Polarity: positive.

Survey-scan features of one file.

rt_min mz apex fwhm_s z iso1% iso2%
1.58 256.131 2.9e1 6 - - -
1.59 113.964 2.8e1 7 - - -
1.61 381.086 9.0e0 5 - - -
1.63 160.104 9.7e0 4 - - -
1.64 141.957 5.8e1 16 - - -
1.64 170.078 2.0e1 4 - - -
1.66 130.964 3.0e1 10 - - -
1.66 292.125 1.4e1 4 - - -
1.67 538.134 1.1e1 5 - - -
1.69 158.960 4.5e1 11 - - -
1.70 124.048 2.8e1 6 - - -
1.71 113.966 2.5e1 5 - - -
1.72 113.961 2.9e1 6 - - -
1.73 128.951 2.8e1 12 - - -
1.73 143.031 1.6e1 3 - - -
1.73 127.036 1.5e1 5 - - -
1.74 121.064 1.6e1 6 - - -
1.74 182.077 1.2e1 6 - - -
1.75 130.047 2.7e1 4 - - -
1.75 145.930 1.3e1 5 - - -
1.76 143.958 1.6e1 6 - - -
1.78 158.957 6.3e1 9 - - -
1.78 156.964 8.1e0 4 - - -
1.81 128.948 2.8e1 7 - - -
1.81 308.086 1.5e1 3 - - -
1.81 337.084 1.4e1 6 - - -
1.81 515.131 1.1e1 5 - - -
1.82 130.967 3.0e1 5 - - -
1.82 313.564 1.9e1 2 - - -
1.82 568.130 1.1e1 4 - - -
1.82 386.097 1.1e1 4 - - -
1.83 330.060 6.6e1 4 - - -
1.83 696.076 1.9e1 4 - - -
1.84 330.054 6.4e1 3 - - -
1.84 158.008 8.1e0 6 - - -
1.84 145.930 1.2e1 7 - - -
1.85 112.956 8.1e0 7 - - -
1.86 205.031 3.4e1 4 - - -
1.87 229.156 4.3e1 8 - - -
1.87 113.959 3.7e1 4 - - -
1.87 130.962 2.4e1 3 - - -
1.87 360.990 1.7e1 5 - - -
1.89 666.060 6.4e1 3 - - -
1.89 130.048 5.2e1 8 - - -
1.89 166.057 5.1e1 3 - - -
1.89 538.119 4.8e1 6 - - -
1.89 119.048 4.1e1 3 - - -
1.89 409.089 3.2e1 3 - - -
1.89 299.062 1.1e1 4 - - -
1.89 308.571 1.1e1 5 - - -
1.90 241.149 3.7e1 5 - - -
1.90 189.957 3.7e1 3 - - -
1.90 213.976 3.7e1 4 - - -
1.91 322.084 2.7e1 3 - - -
1.91 259.045 1.2e1 4 - - -
1.92 143.958 1.0e1 11 - - -
1.92 145.968 9.1e0 4 - - -
1.94 142.046 1.2e1 3 - - -
1.94 117.931 1.5e1 3 - - -
1.95 158.004 7.3e0 4 - - -
2.00 113.962 3.4e1 6 - - -
2.00 219.135 2.0e1 3 - - -
2.00 130.965 3.2e1 11 - - -
2.01 128.952 3.3e1 11 - - -
2.02 157.994 8.1e0 4 - - -
2.03 233.147 4.2e1 2 - - -
2.03 186.956 1.4e1 4 - - -
2.04 111.026 9.7e0 6 - - -
2.05 116.070 2.4e1 6 - - -
2.05 193.126 1.0e1 3 - - -
2.05 285.106 9.5e0 3 - - -
2.05 288.201 1.1e1 4 - - -
2.07 322.091 1.1e1 6 - - -
2.09 130.968 3.5e1 4 - - -
2.11 111.015 1.0e1 5 - - -
2.11 241.154 2.2e1 6 - - -
2.13 334.156 6.1e1 4 - - -
2.13 171.026 1.3e1 3 - - -
2.14 113.961 3.9e1 9 - - -
2.14 112.962 1.3e1 2 - - -
2.16 113.963 4.2e1 8 - - -
2.17 128.948 3.7e1 8 1 11 -
2.17 132.101 1.6e1 3 - - -
2.20 261.144 5.5e1 2 - - -
2.21 145.928 1.9e1 9 - - -
2.21 117.934 1.4e1 4 - - -
2.23 150.054 5.1e1 2 - - -
2.23 158.001 1.8e1 8 - - -
2.25 100.511 8.1e0 7 - - -
2.26 412.042 8.1e0 3 - - -
2.27 203.135 3.9e1 4 - - -
2.27 182.966 1.0e1 6 - - -
2.29 113.961 5.3e1 5 - - -
2.29 112.955 1.1e1 11 - - -
2.29 143.951 9.1e0 11 - - -
2.29 111.972 7.6e0 5 - - -
2.31 347.198 1.0e1 2 - - -
2.31 109.027 1.0e1 5 - - -
2.33 189.125 2.6e1 3 - - -
2.33 117.936 1.1e1 2 - - -
2.34 130.965 5.1e1 25 - - -
2.34 203.050 1.1e1 5 - - -
2.35 141.956 4.4e1 15 - - -
2.37 111.017 1.8e1 12 - - -
2.39 145.929 1.8e1 5 - - -
2.39 297.090 8.2e0 5 - - -
2.41 158.005 1.3e1 4 - - -
2.41 143.025 1.1e1 4 - - -
2.42 113.961 4.4e1 7 - - -
2.43 141.959 4.7e1 16 - - -
2.44 128.950 4.4e1 19 - - -
2.46 114.968 1.8e1 7 - - -
2.46 100.504 8.3e0 3 - - -
2.46 143.059 8.1e0 5 - - -
2.48 247.127 5.0e1 4 - - -
2.49 113.964 4.5e1 6 - - -
2.49 110.018 8.1e0 5 - - -
2.52 350.993 2.6e1 2 - - -
2.53 205.984 8.1e0 4 - - -
2.53 154.991 7.1e0 5 - - -
2.55 318.168 8.1e0 3 - - -
2.55 103.051 1.1e1 4 - - -
2.56 131.048 6.1e1 3 - - -
2.56 434.154 3.3e1 5 - - -
2.56 168.089 1.5e1 4 - - -
2.56 107.052 1.5e1 3 - - -
2.56 130.005 8.0e0 8 - - -
2.60 137.059 4.4e1 3 - - -
2.60 338.095 2.1e1 5 - - -
2.60 111.020 1.5e1 4 - - -
2.60 115.963 9.7e0 12 - - -
2.61 130.965 4.1e1 19 - - -
2.62 111.977 7.1e0 4 - - -
2.63 186.954 2.8e1 5 - - -
2.63 117.936 1.2e1 6 - - -
2.64 100.505 8.1e0 4 - - -
2.66 155.030 1.6e1 3 - - -
2.66 227.101 2.1e1 4 - - -
2.67 114.969 1.2e1 10 - - -
2.69 141.960 3.4e1 3 - - -
2.71 110.013 8.1e0 8 - - -
2.71 404.148 4.8e1 8 - - -
2.71 242.096 4.5e1 3 - - -
2.72 110.018 8.1e0 6 - - -
2.75 219.134 6.1e1 4 - - -
2.75 279.130 2.5e1 3 - - -
2.76 141.955 3.6e1 6 - - -
2.76 201.122 1.5e1 4 - - -
2.79 143.952 8.0e0 5 - - -
2.80 112.963 1.2e1 8 - - -
2.80 114.967 1.1e1 5 - - -
2.82 186.957 2.8e1 11 - - -
2.82 208.943 9.1e0 3 - - -
2.82 112.955 9.1e0 3 - - -
2.83 111.018 1.9e1 5 - - -
2.86 132.098 1.4e1 3 - - -
2.87 219.045 2.2e1 5 - - -
2.88 111.017 2.1e1 4 - - -
2.89 141.960 3.7e1 6 - - -
2.89 156.963 9.1e0 4 - - -
2.90 347.194 1.1e1 3 - - -
2.91 186.954 3.6e1 4 - - -
2.92 157.999 1.2e1 5 - - -
2.93 141.954 2.5e1 5 - - -
2.93 111.979 1.2e1 7 - - -
2.93 182.970 7.1e0 4 - - -
2.93 363.147 1.2e1 3 - - -
2.94 130.967 4.9e1 6 - - -
2.95 128.950 4.8e1 30 - - -
2.98 114.968 1.2e1 5 - - -
3.00 113.962 5.9e1 36 - - -
3.00 100.506 1.0e1 8 - - -
3.01 130.964 3.9e1 3 - - -
3.03 111.016 1.9e1 5 - - -
3.04 128.948 3.7e1 5 - - -
3.04 136.055 1.2e1 3 - - -
3.06 145.931 1.8e1 8 - - -
3.07 186.954 3.0e1 7 - - -
3.07 111.983 1.1e1 3 - - -
3.08 115.967 9.1e0 4 - - -
3.08 100.509 9.1e0 3 - - -
3.09 154.965 7.1e0 6 - - -
3.12 111.018 2.5e1 12 - - -
3.13 157.079 2.3e1 5 - - -
3.15 182.957 1.1e1 4 - - -
3.18 159.961 8.1e0 4 - - -
3.18 111.987 8.1e0 4 - - -
3.21 141.957 4.3e1 19 1 14 -
3.21 146.060 3.1e1 4 - - -
3.21 115.964 1.2e1 3 - - -
3.22 112.955 1.3e1 7 - - -
3.23 353.085 2.4e1 5 - - -
3.24 157.998 1.4e1 4 - - -
3.24 113.059 1.2e1 3 - - -
3.25 307.168 5.5e1 4 - - -
3.26 114.969 1.3e1 3 - - -
3.29 145.927 1.3e1 10 - - -
3.31 115.966 1.1e1 8 - - -
3.32 169.976 8.1e0 4 - - -
3.33 186.952 2.8e1 8 - - -
3.38 361.101 7.4e0 6 - - -
3.39 163.098 8.1e0 4 - - -
3.41 111.018 2.5e1 12 - - -
3.41 389.243 1.0e1 3 - - -
3.42 114.973 1.6e1 4 - - -
3.42 112.018 9.1e0 4 - - -
3.42 130.009 8.1e0 3 - - -
3.43 147.045 1.6e1 3 - - -
3.44 158.003 1.5e1 6 - - -
3.46 112.958 9.9e0 6 - - -
3.46 143.962 9.1e0 6 - - -
3.47 115.963 1.2e1 3 - - -
3.48 128.950 5.3e1 38 - - -
3.48 159.961 8.8e0 5 - - -
3.50 114.965 9.1e0 5 - - -
3.51 374.229 1.1e1 3 - - -
3.54 113.963 5.9e1 118 - - -
3.56 347.127 5.3e1 3 - - -
3.56 163.094 1.2e1 4 - - -
3.57 334.029 2.9e1 4 - - -
3.57 743.196 2.1e1 4 - - -
3.57 102.022 7.4e0 5 - - -
3.58 130.967 3.9e1 5 - - -
3.58 115.960 1.2e1 4 - - -
3.59 295.127 2.7e1 2 - - -
3.59 111.017 1.8e1 8 - - -
3.59 169.975 9.1e0 7 - - -
3.61 613.127 6.5e1 2 - - -
3.61 1163.286 2.2e1 3 - - -
3.61 597.142 1.8e1 4 - - -
3.61 600.608 9.1e0 3 - - -
3.62 580.561 8.3e0 4 - - -
3.64 694.068 1.4e1 4 - - -
3.64 143.967 8.1e0 4 - - -
3.64 436.167 3.9e1 6 - - -
3.64 112.951 9.1e0 5 - - -
3.64 130.006 8.9e0 6 - - -
3.65 117.935 1.1e1 3 - - -
3.66 727.179 2.9e1 4 - - -
3.67 449.103 5.8e1 4 - - -
3.67 111.020 2.1e1 4 - - -
3.70 186.954 3.6e1 22 - - -
3.70 147.043 2.8e1 3 - - -
3.70 145.929 1.5e1 5 - - -
3.70 110.019 9.1e0 9 - - -
3.71 401.155 4.2e1 4 - - -
3.73 111.982 1.4e1 7 - - -
3.74 158.002 1.4e1 7 - - -
3.74 115.960 7.4e0 4 - - -
3.75 141.958 3.6e1 33 - - -
3.77 110.013 1.4e1 3 - - -
3.77 112.012 1.4e1 5 - - -
3.77 114.969 1.0e1 5 - - -
3.78 596.167 3.9e1 4 - - -
3.78 408.182 3.8e1 3 - - -
3.81 604.145 2.8e1 4 - - -
3.81 585.161 2.6e1 5 - - -
3.81 1742.407 1.3e1 5 - - -
3.81 579.129 6.0e1 6 - - -
3.81 680.064 5.3e1 7 - - -
3.81 1215.200 4.3e1 3 - - -
3.84 406.163 5.1e1 8 - - -
3.84 111.018 2.9e1 9 - - -
3.84 318.025 1.8e1 5 - - -
3.86 634.055 6.3e1 4 - - -
3.86 635.054 5.3e1 6 - - -
3.86 408.174 4.9e1 3 - - -
3.86 143.956 9.1e0 10 - - -
3.86 635.067 4.8e1 5 - - -
3.86 1214.190 4.8e1 2 1 91 -
3.86 597.144 2.8e1 4 - - -
3.86 338.546 2.2e1 8 - - -
3.86 431.273 1.2e1 5 - - -
3.88 1145.282 6.5e1 3 - - -
3.88 600.107 4.0e1 3 - - -
3.88 1198.195 3.4e1 3 - - -
3.88 1183.234 2.9e1 3 - - -
3.88 600.598 2.3e1 2 2 74 -
3.88 585.559 1.2e1 4 - - -
3.88 569.900 7.5e0 3 - - -
3.89 1129.293 3.4e1 2 - - -
3.92 612.730 2.9e1 3 - - -
3.92 545.029 2.7e1 3 - - -
3.92 333.039 2.4e1 3 - - -
3.93 1221.306 5.9e1 2 - - -
3.93 754.050 1.7e1 2 - - -
3.94 349.136 8.1e0 4 - - -
3.95 515.136 6.7e1 4 - - -
3.95 154.994 9.1e0 5 - - -
3.97 758.195 2.6e1 3 - - -
3.97 727.198 4.5e1 3 - - -
3.97 640.267 2.2e1 4 - - -
3.98 128.950 4.7e1 17 - - -
3.99 337.051 4.4e1 5 - - -
3.99 291.174 3.1e1 2 - - -
3.99 422.148 2.2e1 3 - - -
3.99 115.963 1.1e1 10 - - -
4.01 171.993 1.4e1 3 - - -
4.02 114.974 8.7e0 8 - - -
4.03 186.956 4.1e1 14 - - -
4.03 653.294 3.5e1 3 - - -
4.04 652.800 5.3e1 2 - - -
4.04 660.799 1.7e1 4 - - -
4.06 664.065 2.9e1 3 - - -
4.06 310.030 1.4e1 2 - - -
4.07 100.508 1.0e1 5 - - -
4.07 112.954 8.1e0 5 - - -
4.08 1294.218 2.6e1 3 - - -
4.08 1069.109 5.6e1 2 - - -
4.08 481.972 2.4e1 3 - - -
4.08 503.178 1.5e1 4 - - -
4.08 1072.139 1.1e1 4 - - -
4.09 787.215 5.8e1 2 - - -
4.09 1406.157 3.1e1 3 - - -
4.09 701.096 2.3e1 4 - - -
4.10 130.968 3.7e1 4 - - -
4.10 141.961 2.6e1 6 - - -
4.10 612.151 2.2e1 4 - - -
4.12 159.956 7.8e0 3 - - -
4.13 110.018 1.2e1 12 - - -
4.14 375.118 1.2e1 5 - - -
4.14 112.960 1.1e1 5 - - -
4.15 903.118 1.1e1 2 - - -
4.15 311.040 7.8e0 4 - - -
4.16 619.063 6.0e1 4 - - -
4.16 1151.261 5.8e1 4 - - -
4.16 603.102 2.9e1 3 - - -
4.16 659.072 1.7e1 4 - - -
4.16 115.966 1.1e1 2 - - -
4.16 619.555 9.1e0 4 - - -
4.17 592.606 3.4e1 3 - - -
4.17 956.112 2.0e1 4 - - -
4.17 584.107 2.0e1 4 - - -
4.18 664.066 6.3e1 4 1 66 -
4.18 310.031 2.1e1 4 - - -
4.19 112.015 1.2e1 3 - - -
4.20 128.953 4.3e1 2 - - -
4.21 597.170 5.2e1 3 - - -
4.21 159.097 3.1e1 4 - - -
4.22 186.954 2.9e1 7 - - -
4.25 610.258 2.8e1 2 - - -
4.25 171.995 1.0e1 5 - - -
4.25 111.972 7.1e0 3 - - -
4.27 236.947 1.5e1 6 - - -
4.28 449.105 3.3e1 4 - - -
4.29 529.043 3.2e1 4 - - -
4.29 145.924 1.1e1 5 - - -
4.30 434.117 5.8e1 5 - - -
4.30 1211.310 4.2e1 3 - - -
4.30 945.653 1.7e1 3 - - -
4.30 326.042 1.1e1 4 - - -
4.31 536.222 1.3e1 4 - - -
4.32 577.148 3.9e1 2 - - -
4.32 279.171 1.6e1 3 - - -
4.33 117.930 8.1e0 6 - - -
4.34 112.015 1.2e1 3 - - -
4.35 186.957 3.4e1 5 - - -
4.35 111.017 2.9e1 30 - - -
4.36 579.168 1.8e1 4 - - -
4.36 339.073 2.7e1 4 - - -
4.38 169.971 1.6e1 4 - - -
4.39 566.148 5.4e1 4 - - -
4.39 114.969 1.2e1 10 - - -
4.41 771.203 4.8e1 3 - - -
4.41 623.121 3.7e1 4 - - -
4.41 631.179 2.2e1 3 - - -
4.42 840.121 4.1e1 2 - - -
4.42 626.419 3.9e1 5 - - -
4.42 664.080 2.1e1 4 - - -
4.42 624.591 1.4e1 6 - - -
4.42 340.555 1.3e1 4 - - -
4.42 560.066 8.1e0 3 - - -
4.43 809.176 3.0e1 3 - - -
4.46 579.156 3.4e1 5 - - -
4.47 110.019 1.4e1 8 - - -
4.47 155.031 1.2e1 4 - - -
4.50 536.212 1.2e1 6 - - -
4.51 112.960 1.2e1 3 - - -
4.52 771.208 2.9e1 3 - - -
4.52 139.987 1.1e1 5 - - -
4.53 141.959 3.2e1 11 - - -
4.53 115.962 1.3e1 5 - - -
4.55 130.965 5.3e1 57 - - -
4.55 611.159 2.3e1 3 - - -
4.56 141.955 3.8e1 7 - - -
4.56 111.982 1.9e1 3 - - -
4.56 169.979 9.6e0 5 - - -
4.57 117.932 1.2e1 8 - - -
4.57 139.983 7.1e0 10 - - -
4.58 115.968 1.2e1 6 - - -
4.60 186.959 3.1e1 6 - - -
4.60 114.971 1.1e1 8 - - -
4.61 462.269 1.2e1 5 - - -
4.62 626.153 1.3e1 6 - - -
4.63 112.012 1.9e1 9 - - -
4.63 186.955 4.1e1 15 - - -
4.63 145.929 1.7e1 12 - - -
4.64 233.079 2.3e1 3 - - -
4.64 112.957 2.0e1 5 - - -
4.64 437.986 1.7e1 3 - - -
